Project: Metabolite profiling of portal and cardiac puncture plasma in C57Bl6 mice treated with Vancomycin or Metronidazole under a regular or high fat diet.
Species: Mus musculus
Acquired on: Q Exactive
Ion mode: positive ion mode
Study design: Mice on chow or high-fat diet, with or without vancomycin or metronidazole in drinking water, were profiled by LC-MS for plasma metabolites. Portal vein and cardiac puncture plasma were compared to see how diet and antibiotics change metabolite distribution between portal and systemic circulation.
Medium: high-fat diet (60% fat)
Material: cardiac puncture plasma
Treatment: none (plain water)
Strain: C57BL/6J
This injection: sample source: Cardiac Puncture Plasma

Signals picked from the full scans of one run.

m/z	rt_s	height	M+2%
229.106	115	3.1e5	-
191.178	115	2.4e5	-
255.111	115	1.9e6	-
257.137	115	9.5e5	-
408.365	115	8.8e5	-
177.090	115	8.2e5	-
394.350	115	6.9e5	-
422.381	115	4.5e5	-
265.141	115	4.5e5	-
261.158	115	4.4e5	-
731.521	115	3.9e5	-
373.219	115	3.8e5	-
369.224	115	2.3e5	-
640.584	115	2.3e5	-
155.069	115	2.7e6	-
137.059	115	2.1e6	-
389.151	115	1.8e6	23
269.173	115	1.6e6	-
248.147	115	1.5e6	-
294.189	115	1.4e6	-
283.188	115	1.4e6	-
313.160	115	1.4e6	-
195.101	115	1.3e6	-
139.074	115	1.3e6	-
183.101	115	1.2e6	-
173.116	115	8.8e5	-
247.189	115	7.2e5	-
328.318	115	6.4e5	-
167.106	115	6.2e5	-
127.075	115	6.0e5	-
97.064	115	5.5e5	-
233.173	115	5.3e5	-
299.145	115	5.2e5	-
191.105	115	4.8e5	-
205.106	115	4.7e5	-
336.323	115	4.1e5	-
166.085	115	3.8e5	-
344.130	115	3.7e5	-
111.043	115	3.6e5	-
109.064	115	3.6e5	-
